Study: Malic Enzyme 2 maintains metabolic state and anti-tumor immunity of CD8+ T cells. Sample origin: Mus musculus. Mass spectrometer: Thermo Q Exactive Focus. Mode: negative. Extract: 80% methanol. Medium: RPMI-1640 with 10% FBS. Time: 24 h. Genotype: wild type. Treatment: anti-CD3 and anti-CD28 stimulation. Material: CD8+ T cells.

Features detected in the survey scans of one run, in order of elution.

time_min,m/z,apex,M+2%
1.70,121.030,5.8e5,-
1.70,180.992,3.2e5,-
1.70,180.927,1.8e5,-
1.70,178.984,1.5e5,-
1.73,182.989,6.2e5,-
1.73,218.977,2.1e5,-
1.79,154.948,4.4e5,-
1.81,159.010,6.7e5,-
1.82,73.030,8.4e5,-
1.84,121.030,6.1e5,-
1.87,176.984,6.6e5,-
1.87,116.929,4.6e5,-
1.90,241.051,2.2e5,-
1.95,666.061,1.7e6,13
1.95,159.010,6.2e5,-
1.98,76.970,1.8e6,-
1.98,489.279,5.8e5,-
1.98,176.976,1.7e5,-
1.98,90.010,1.6e5,-
1.99,106.041,5.6e5,-
1.99,105.961,1.6e5,-
2.01,692.124,2.4e5,-
2.02,98.949,6.8e5,-
2.04,473.284,2.1e6,-
2.04,323.107,5.3e5,-
2.04,321.211,3.7e5,-
2.04,390.119,2.6e5,-
2.04,353.216,2.6e5,-
2.04,100.946,2.2e5,-
2.05,337.206,6.4e5,-
2.05,349.131,4.3e5,-
2.05,421.228,3.5e5,-
2.05,319.159,2.7e5,-
2.05,593.279,2.4e5,-
2.05,383.119,2.2e5,-
2.05,841.424,2.2e5,-
2.05,638.264,1.6e5,-
2.05,273.044,1.5e5,-
2.05,465.305,1.5e5,-
2.07,309.175,1.4e6,-
2.07,305.141,1.4e6,-
2.07,531.304,1.4e6,-
2.07,96.960,8.1e5,-
2.07,347.152,7.1e5,-
2.07,279.164,6.9e5,-
2.07,96.959,6.0e5,-
2.07,381.233,5.4e5,-
2.07,425.259,4.4e5,-
2.07,371.113,3.1e5,-
2.07,215.005,2.5e5,-
2.07,627.339,2.5e5,-
2.07,95.952,2.1e5,-
2.07,95.951,2.0e5,-
2.08,353.201,9.5e5,-
2.08,79.957,5.2e5,-
2.08,485.283,5.1e5,-
2.08,613.323,3.1e5,-
2.08,569.260,2.8e5,-
2.08,79.958,2.5e5,-
2.08,407.155,2.1e5,-
2.08,146.961,1.8e5,-
2.10,187.007,1.1e6,-
2.10,265.207,9.2e5,-
2.10,265.134,5.9e5,-
2.10,237.117,4.4e5,-
2.10,162.983,2.9e5,-
2.10,251.133,2.0e5,-
2.12,73.030,1.2e6,-
2.12,349.206,7.5e5,-
2.12,397.227,6.2e5,-
2.12,172.992,5.6e5,-
2.12,353.050,5.4e5,-
2.12,250.145,4.9e5,-
2.12,599.307,4.4e5,-
2.12,337.185,4.3e5,-
2.12,419.068,4.3e5,-
2.12,179.989,3.6e5,-
2.12,183.012,3.6e5,-
2.12,153.992,2.2e5,-
2.12,279.128,2.2e5,-
2.12,424.179,1.8e5,-
2.12,393.173,1.8e5,-
2.13,309.154,4.8e5,-
2.13,183.005,2.8e5,-
2.13,411.106,2.7e5,-
2.13,283.138,2.4e5,-
2.13,283.111,2.3e5,-
2.13,396.147,2.3e5,-
2.13,410.163,2.0e5,-
2.13,98.025,1.3e5,-
2.15,83.025,1.3e6,-
2.15,106.041,1.2e6,-
2.15,146.966,9.2e5,-
2.15,169.834,4.9e5,-
2.15,132.868,3.4e5,-
2.15,441.254,3.0e5,-
2.15,194.856,2.8e5,-
2.15,351.162,1.8e5,-
2.15,171.832,1.8e5,-
2.15,160.868,1.4e5,-
2.15,134.866,1.3e5,-
2.16,146.909,1.8e6,-
2.16,148.907,7.8e5,-
2.16,167.837,6.0e5,-
2.16,116.929,5.2e5,-
2.16,196.853,2.1e5,-
2.16,158.871,1.6e5,-
2.16,867.520,1.5e5,-
2.18,397.206,2.0e5,-
2.18,221.875,1.8e5,-
2.18,281.143,1.8e5,-
2.18,180.992,1.8e5,-
2.18,236.953,1.4e5,-
2.19,134.973,5.3e5,-
2.19,205.868,2.3e5,-
2.19,218.977,1.7e5,-
2.19,399.222,1.6e5,-
2.19,406.153,1.5e5,-
2.19,212.003,1.5e5,-
2.19,291.200,1.4e5,-
2.21,236.097,3.5e5,-
2.21,817.504,2.3e5,-
2.21,134.865,2.1e5,-
2.21,115.934,1.9e5,-
2.21,178.881,1.8e5,-
2.21,162.960,1.7e5,-
2.21,841.504,1.7e5,-
2.21,213.964,1.5e5,-
2.21,793.504,1.4e5,-
2.22,159.010,4.8e5,-
2.22,193.911,3.6e5,-
2.22,203.869,2.0e5,-
2.22,125.901,1.5e5,-
2.22,341.180,1.4e5,-
2.24,215.838,5.6e5,-
2.24,224.804,3.5e5,-
2.24,123.902,3.1e5,-
2.24,217.836,2.9e5,-
2.24,180.992,1.9e5,-
2.24,156.955,1.5e5,-
2.25,112.986,1.3e6,-
2.25,99.926,2.2e5,-
2.25,226.802,1.9e5,-
2.25,242.013,1.7e5,-
2.25,121.944,1.4e5,-
2.27,141.924,5.5e5,-
2.27,122.898,1.6e5,-
2.28,160.897,8.4e5,-
2.28,162.894,8.3e5,-
2.28,164.891,2.5e5,-
2.28,120.021,1.8e5,-
2.28,249.153,1.5e5,-
2.30,353.050,4.3e5,-
2.30,179.038,2.8e5,-
2.30,194.940,2.6e5,-
2.30,176.976,1.6e5,-
2.30,196.011,1.5e5,-
2.31,146.966,1.5e6,-
2.31,104.026,2.1e5,-
2.31,393.042,1.4e5,-
2.33,106.041,6.2e5,-
2.34,279.922,3.3e5,-
2.34,194.906,1.7e5,-
2.34,207.946,1.4e5,-
2.36,126.905,2.2e6,-
2.36,194.940,2.4e5,-
2.36,180.992,1.7e5,-
2.36,269.132,1.4e5,-
2.38,118.904,1.7e6,-
2.38,207.013,1.4e6,4
2.38,337.170,2.7e5,-
2.38,188.940,2.0e5,-
2.38,299.260,1.4e5,-
2.39,564.346,4.7e5,-
2.39,178.984,1.3e5,-
2.39,387.328,1.3e5,-
2.41,359.296,8.5e5,-
2.41,433.264,5.7e5,-
2.41,695.314,4.1e5,-
2.41,483.171,3.5e5,-
2.41,271.228,2.8e5,-
2.41,337.312,2.7e5,-
2.41,580.341,2.3e5,-
2.41,339.328,1.5e5,-
2.41,554.338,1.5e5,-
2.42,333.092,5.9e5,-
2.42,255.114,4.8e5,-
2.42,407.297,2.6e5,-
2.42,769.504,1.6e5,-
2.42,357.281,1.3e5,-
2.44,277.145,1.0e6,-
2.44,311.296,6.6e5,-
2.44,333.281,5.2e5,-
2.44,335.296,2.2e5,-
2.45,309.281,1.4e6,-
2.45,137.025,9.7e5,-
2.45,82.954,5.1e5,-
2.45,472.300,3.6e5,-
2.45,482.177,2.7e5,-
2.45,445.370,2.2e5,-
